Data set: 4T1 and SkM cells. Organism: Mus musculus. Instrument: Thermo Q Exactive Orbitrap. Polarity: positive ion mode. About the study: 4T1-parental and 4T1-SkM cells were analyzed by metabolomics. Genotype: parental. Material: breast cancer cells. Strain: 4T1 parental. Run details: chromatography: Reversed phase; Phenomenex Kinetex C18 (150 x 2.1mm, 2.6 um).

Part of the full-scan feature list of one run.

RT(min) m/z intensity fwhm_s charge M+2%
0.69 216.881 8.5e4 6 - -
0.69 290.001 8.1e4 1 - -
0.69 147.118 7.8e4 1 - -
0.69 418.777 7.7e4 3 - -
0.69 306.870 7.5e4 4 - -
0.69 462.758 7.5e4 3 - -
0.69 333.965 7.0e4 2 - -
0.69 660.661 6.4e4 3 - -
0.69 288.859 6.1e4 4 - -
0.69 476.735 5.8e4 2 - -
0.69 592.652 5.6e4 3 - -
0.69 718.619 5.0e4 1 - -
0.69 536.690 4.8e4 2 - -
0.69 116.995 4.3e5 3 - -
0.69 380.821 3.4e5 5 - -
0.69 498.782 3.1e5 4 - -
0.69 336.839 2.4e5 4 - -
0.69 462.806 2.3e5 4 - -
0.69 500.779 2.0e5 4 - -
0.69 580.720 1.8e5 4 - -
0.69 578.723 1.5e5 4 - -
0.69 558.738 1.4e5 4 - -
0.69 498.735 1.4e5 5 - -
0.69 640.723 1.4e5 3 - -
0.69 638.679 1.3e5 4 - -
0.69 618.742 1.2e5 3 - -
0.69 522.761 1.1e5 4 - -
0.69 338.836 9.0e4 4 - -
0.69 456.798 8.9e4 2 - -
0.69 464.803 8.3e4 4 - -
0.69 112.062 8.0e4 2 - -
0.69 394.798 7.9e4 4 - -
0.69 396.795 7.3e4 4 - -
0.69 253.008 6.5e4 4 - -
0.69 560.736 6.4e4 3 - -
0.69 582.717 6.4e4 4 - -
0.69 133.074 6.2e4 2 - -
0.69 129.066 6.2e4 4 - -
0.69 664.703 6.0e4 3 - -
0.69 542.746 5.6e4 4 - -
0.69 160.920 5.5e4 4 - -
0.69 124.039 5.3e4 2 - -
0.69 594.649 5.2e4 3 - -
0.69 280.878 5.1e4 3 - -
0.69 584.762 4.6e4 3 - -
0.69 391.923 4.1e4 1 - -
0.69 154.059 3.8e4 2 - -
0.69 720.663 3.8e4 3 - -
0.69 484.787 3.7e4 2 - -
0.69 602.702 3.6e4 2 - -
0.70 480.842 3.8e5 3 - -
0.70 196.961 3.6e5 3 - -
0.70 440.824 3.5e5 4 - -
0.70 398.839 2.3e5 3 - -
0.70 560.783 2.3e5 3 - -
0.70 600.801 2.2e5 3 - -
0.70 458.860 2.1e5 3 - -
0.70 556.741 1.8e5 4 - -
0.70 520.764 1.8e5 4 - -
0.70 300.862 1.4e5 4 - -
0.70 582.765 1.3e5 3 - -
0.70 442.821 1.3e5 4 - -
0.70 164.092 1.2e5 2 - -
0.70 524.806 1.1e5 3 - -
0.70 702.724 9.7e4 3 - -
0.70 578.819 9.6e4 2 - -
0.70 518.798 8.8e4 3 - -
0.70 436.878 8.7e4 3 - -
0.70 256.898 8.6e4 3 - -
0.70 642.721 8.2e4 3 - -
0.70 620.739 8.2e4 3 - -
0.70 194.119 8.1e4 2 - -
0.70 724.705 7.6e4 2 - -
0.70 562.780 7.5e4 3 - -
0.70 680.742 7.1e4 3 - -
0.70 662.705 7.0e4 3 - -
0.70 764.724 6.8e4 2 - -
0.70 384.869 5.9e4 3 - -
0.70 596.694 5.7e4 3 - -
0.70 376.858 5.0e4 3 - -
0.70 722.661 4.5e4 2 - -
0.70 572.715 4.4e4 3 - -
0.70 698.778 4.0e4 2 - -
0.70 884.680 3.7e4 1 - -
0.70 574.711 3.6e4 3 - -
0.70 544.743 3.5e4 2 - -
0.70 616.774 3.2e4 2 - -
0.70 129.055 3.1e4 4 - -
0.70 453.923 3.0e4 2 - -
0.70 149.129 2.9e4 1 - -
0.70 338.902 3.7e5 3 - -
0.70 622.783 2.2e5 3 - -
0.70 644.765 9.0e4 3 - -
0.70 420.821 8.7e4 3 - -
0.70 742.742 7.7e4 3 - -
0.70 786.706 5.4e4 3 - -
0.70 496.816 4.9e4 2 - -
0.70 556.837 4.7e4 2 - -
0.70 704.720 4.3e4 2 - -
0.70 638.757 4.2e4 2 - -
0.71 324.059 9.9e4 3 - -
0.71 346.041 6.4e4 3 - -
0.71 70.065 6.2e4 6 - -
0.71 514.757 5.9e4 3 - -
0.71 720.760 5.6e4 2 - -
0.71 218.943 4.8e4 2 - -
0.71 115.039 4.5e4 30 - -
0.71 223.034 3.5e4 3 - -
0.71 151.110 3.4e4 2 - -
0.71 146.118 2.9e5 2 - -
0.71 244.896 1.8e5 4 - -
0.71 478.780 4.5e4 3 - -
0.72 144.102 6.4e4 6 - -
0.72 192.123 5.4e4 2 - -
0.72 174.112 4.6e4 3 - -
0.72 123.080 3.3e4 2 - -
0.72 144.138 2.9e4 12 - -
0.73 209.120 5.8e4 5 - -
0.73 137.081 3.8e4 2 - -
0.73 82.065 2.8e4 3 - -
0.73 110.060 2.7e4 11 - -
0.73 181.122 2.6e4 11 - -
0.73 210.128 2.9e5 74 - -
0.73 159.063 1.2e5 2 - -
0.73 80.049 6.9e4 9 - -
0.73 138.055 3.8e4 7 - -
0.73 530.652 3.4e4 2 - -
0.73 129.091 3.1e4 61 - -
0.73 211.169 2.8e4 3 - -
0.73 142.086 2.8e4 2 - -
0.73 213.185 2.8e4 3 - -
0.74 86.060 1.1e5 73 - -
0.74 187.126 5.7e4 10 - -
0.74 208.118 5.6e4 2 - -
0.74 202.856 4.3e4 2 - -
0.74 550.607 4.2e4 1 - -
0.74 211.136 4.2e4 4 - -
0.74 121.072 4.1e4 6 - -
0.74 75.100 4.0e4 6 - -
0.74 120.077 3.5e4 4 - -
0.74 630.596 3.4e4 2 - -
0.74 174.039 3.1e4 1 - -
0.74 392.706 2.9e4 2 - -
0.74 490.699 2.9e4 2 - -
0.74 122.060 2.8e4 4 - -
0.74 127.039 2.2e5 65 - -
0.74 291.830 4.5e4 5 - -
0.74 252.800 3.9e4 4 - -
0.74 352.803 3.2e4 2 - -
0.74 210.856 3.1e4 6 - -
0.75 199.169 2.8e4 4 - -
0.75 115.050 2.5e4 3 - -
0.75 292.799 2.4e4 3 - -
0.75 103.087 2.4e4 9 - -
0.76 104.071 6.8e4 70 - -
0.76 308.762 6.5e4 4 - -
0.76 310.759 4.5e4 4 - -
0.76 290.802 3.8e4 5 - -
0.76 173.916 1.0e5 8 - -
0.76 250.803 6.9e4 5 - -
0.76 248.806 5.4e4 6 - -
0.76 85.065 3.8e4 62 - -
0.76 306.765 3.8e4 4 - -
0.76 274.830 3.6e4 5 - -
0.76 324.735 3.5e4 4 - -
0.76 370.762 3.2e4 2 - -
0.76 366.721 3.2e4 2 - -
0.76 217.104 3.2e4 11 - -
0.76 208.859 3.0e4 6 - -
0.76 392.742 2.9e4 2 - -
0.76 316.892 2.8e4 3 - -
0.76 334.786 2.5e4 2 - -
0.77 347.025 1.3e5 2 - -
0.77 325.043 9.9e4 2 - -
0.77 88.039 9.4e4 61 - -
0.77 369.007 7.4e4 2 - -
0.77 249.108 6.0e4 2 - -
0.77 156.063 4.0e4 2 - -
0.77 289.833 3.4e4 3 - -
0.77 258.933 9.7e4 4 - -
0.77 251.888 7.6e4 7 - -
0.77 336.830 3.1e4 4 - -
0.77 295.871 2.8e4 2 - -
0.78 330.073 2.5e5 2 - -
0.78 235.916 1.8e5 6 - -
0.78 118.123 1.3e5 2 - -
0.78 298.951 1.3e5 4 - -
0.78 352.055 1.1e5 1 - -
0.78 297.916 9.7e4 8 - -
0.78 320.933 9.0e4 4 - -
0.78 229.907 8.2e4 10 - -
0.78 233.872 8.2e4 6 - -
0.78 175.913 7.9e4 7 - -
0.78 252.848 7.8e4 6 - -
0.78 268.820 7.8e4 5 - -
0.78 237.913 7.5e4 6 - -
0.78 231.874 7.3e4 6 - -
0.78 192.845 6.7e4 6 - -
0.78 190.848 6.3e4 6 - -
0.78 262.877 6.2e4 6 - -
0.78 254.845 6.1e4 5 - -
0.78 214.942 6.1e4 7 - -
0.78 301.141 5.4e4 9 - -
0.78 270.817 5.1e4 6 - -
0.78 216.940 4.9e4 7 - -
0.78 324.877 4.6e4 6 - -
0.78 376.848 4.6e4 5 - -
0.78 378.892 4.4e4 3 - -
0.78 191.927 4.3e4 6 - -
0.78 314.848 4.1e4 8 - -
0.78 270.933 3.6e4 7 - -
0.78 212.953 3.5e4 3 - -
0.78 190.971 3.4e4 5 - -
0.78 293.874 3.4e4 6 - -
0.78 330.821 3.2e4 6 - -
0.78 212.900 3.1e4 8 - -
0.78 418.910 3.1e4 3 - -
0.78 170.961 3.0e4 7 - -
0.78 256.889 3.0e4 6 - -
0.78 310.807 3.0e4 4 - -
0.78 257.898 2.9e4 5 - -
0.78 276.943 2.9e4 3 - -
0.78 155.992 2.9e4 7 - -
0.78 354.866 2.8e4 4 - -
0.78 235.868 2.8e4 4 - -
0.78 153.139 2.6e4 6 - -
0.78 215.980 2.3e4 4 - -
0.78 189.888 2.2e4 3 - -
0.78 193.924 2.2e4 2 - -
0.79 200.975 1.7e5 4 - -
0.79 222.929 5.1e4 9 - -
0.79 187.108 5.0e4 1 - -
0.79 204.918 4.7e4 8 - -
0.79 99.013 4.6e4 3 - -
0.79 157.011 3.7e4 3 - -
0.79 260.930 3.2e4 2 - -
0.79 211.940 5.4e4 14 - -
0.79 274.900 3.8e4 7 - -
0.79 83.022 3.2e4 6 - -
0.79 253.885 2.3e4 5 - -
0.79 560.078 2.3e4 3 - -
0.79 136.931 2.1e4 6 - -
0.80 372.545 4.5e4 5 - -
0.80 132.987 3.5e4 7 - -
0.80 202.874 2.0e4 2 - -
0.81 193.930 6.5e4 8 - -
0.81 162.076 5.2e4 2 - -
0.81 291.906 3.7e4 8 - -
0.81 193.131 3.0e4 8 - -
0.81 176.953 2.8e4 17 - -
0.81 126.989 2.7e4 2 - -
0.81 110.522 9.5e4 4 - -
0.81 183.945 7.2e4 9 - -
0.81 472.000 3.6e4 3 - -
0.81 313.889 3.2e4 6 - -
0.81 170.117 2.1e4 2 - -
0.82 324.033 2.0e5 2 - -
0.82 386.033 1.6e5 2 - -
0.82 146.118 1.0e5 3 - -
0.82 245.113 8.4e4 2 - -
0.82 260.011 4.1e4 13 - -
0.82 183.138 2.2e4 4 - -
0.82 201.073 2.0e4 3 - -
0.83 138.055 2.4e4 2 - -
0.83 392.034 1.6e5 2 - -
0.83 149.940 8.6e4 18 - -
0.83 201.123 6.4e4 2 - -
0.83 99.014 5.4e4 5 - -
0.83 201.986 5.0e4 13 - -
0.83 252.943 3.2e4 6 - -
0.83 200.008 3.1e4 6 - -
0.83 95.044 2.9e4 6 - -
0.83 185.942 2.5e4 6 - -
0.83 113.017 2.4e4 6 - -
0.83 132.531 2.3e4 5 - -
0.83 135.965 2.3e4 3 - -
0.83 293.945 1.9e4 4 - -
0.84 195.968 3.3e5 17 - -
0.84 234.956 2.1e5 8 - -
0.84 156.984 1.9e5 8 - -
0.84 177.958 1.7e5 19 - -
0.84 189.073 1.4e5 2 - -
0.84 130.509 1.4e5 8 - -
0.84 174.953 1.3e5 33 - -
0.84 223.963 1.3e5 8 - -
0.84 245.945 1.2e5 9 - -
0.84 275.934 1.1e5 8 - -
0.84 110.522 1.0e5 3 - -
0.84 213.983 8.6e4 9 - -
0.84 198.011 8.6e4 8 - -
0.84 450.018 7.8e4 7 - -
0.84 238.927 6.3e4 13 - -
0.84 236.957 6.3e4 12 - -
0.84 174.995 5.7e4 8 - -
0.84 133.968 5.4e4 26 - -
0.84 174.957 5.4e4 13 - -
0.84 226.951 5.4e4 5 - -
0.84 264.989 4.8e4 13 - -
0.84 115.957 4.1e4 42 - -
0.84 189.959 4.0e4 9 - -
0.84 316.961 3.7e4 7 - -
0.84 220.934 3.6e4 4 - -
0.84 139.048 3.4e4 12 - -
0.84 181.083 3.1e4 7 - -
0.84 141.066 3.1e4 2 - -
0.84 146.980 3.0e4 26 - -
0.84 91.524 2.5e4 3 - -
0.84 153.127 2.4e4 3 - -
0.84 210.932 2.3e4 5 - -
0.84 158.964 4.1e4 4 - -
0.84 170.958 4.0e4 5 - -
0.84 208.982 3.5e4 8 - -
0.84 111.055 2.5e4 4 - -
0.84 354.285 2.2e4 4 - -
0.84 112.967 2.0e4 3 - -
0.84 133.927 1.8e4 2 - -
0.85 686.098 3.4e5 2 1 -
0.85 351.535 1.4e5 1 - -
0.85 708.080 1.1e5 2 - -
0.85 94.546 2.6e4 4 - -
0.85 100.529 2.0e4 3 - -
0.85 176.992 2.0e4 5 - -
0.86 364.065 3.9e5 2 - -
0.86 153.054 1.4e5 1 - -
0.86 386.047 1.2e5 2 - -
0.86 156.102 1.1e5 2 - -
0.86 190.012 8.3e4 1 - -
0.86 153.041 7.8e4 1 - -
0.86 196.020 7.2e4 1 - -
0.86 160.133 6.6e4 2 - -
0.86 126.989 3.4e4 3 - -
0.86 140.068 3.1e4 15 - -
0.86 175.036 3.0e4 3 - -
0.86 168.961 3.6e4 7 - -
0.86 100.029 2.5e4 4 - -
0.86 139.112 2.3e4 5 - -
0.86 155.013 2.2e4 4 - -
0.86 112.076 1.8e4 2 - -
0.87 216.120 3.5e5 3 - -
0.87 146.092 4.5e4 1 - -
0.87 236.994 3.7e4 6 - -
0.87 230.113 3.5e4 1 - -
0.87 211.169 2.5e4 6 - -
0.88 178.107 1.1e5 1 - -
0.88 241.973 3.8e4 7 - -
0.88 213.978 3.2e4 8 - -
0.88 152.947 2.6e4 3 - -
0.88 269.211 2.5e4 5 - -
0.88 560.078 2.1e4 2 - -
0.88 147.990 1.9e4 4 - -
0.88 261.490 1.8e4 4 - -
0.88 106.086 1.8e5 2 - -
0.88 338.101 1.5e5 1 - -
0.88 79.021 1.5e5 2 - -
0.88 172.952 4.1e4 11 - -
0.88 140.982 2.6e4 4 - -
0.89 90.055 3.2e5 54 - -
0.89 158.118 2.1e5 2 - -
0.89 116.011 3.6e4 15 - -
0.89 290.134 3.7e5 1 - -
0.89 179.048 3.0e5 1 - -
0.89 385.128 2.8e5 1 - -
0.89 170.065 2.7e5 1 - -
0.89 326.056 2.4e5 1 2 -
0.89 76.021 2.2e5 1 - -
0.89 104.053 2.2e5 1 - -
0.89 221.149 2.0e5 1 - -
0.89 251.069 1.6e5 1 - -
0.89 635.141 1.6e5 1 - -
0.89 182.528 1.6e5 1 - -
0.89 233.059 1.6e5 1 - -
0.89 308.582 1.4e5 1 - -
0.89 265.176 1.3e5 1 - -
0.89 231.097 1.1e5 1 - -
0.89 346.047 1.0e5 1 - -
0.89 332.145 1.0e5 1 - -
0.89 220.998 9.7e4 1 - -
0.89 236.998 9.5e4 1 - -
0.89 131.082 9.3e4 20 - -
0.89 353.058 6.6e4 1 - -
0.89 222.097 6.3e4 1 - -
0.89 160.060 5.9e4 2 - -
0.89 189.123 5.6e4 2 - -
0.89 288.118 5.4e4 1 - -
0.89 85.028 4.7e4 7 - -
0.89 108.517 4.7e4 10 - -
0.89 241.216 4.6e4 60 - -
0.89 83.085 4.3e4 63 - -
0.89 118.050 3.7e4 54 - -
0.90 267.058 2.9e5 1 - -
0.90 213.123 2.8e5 2 - -
0.90 145.050 2.2e5 64 - -
0.90 260.146 2.1e5 1 - -
0.90 183.042 2.0e5 1 - -
0.90 210.061 1.9e5 1 - -
0.90 111.541 1.8e5 7 - -
0.90 152.032 1.7e5 1 - -
0.90 181.010 1.6e5 1 - -
0.90 175.002 1.6e5 1 - -
0.90 156.077 1.6e5 1 - -
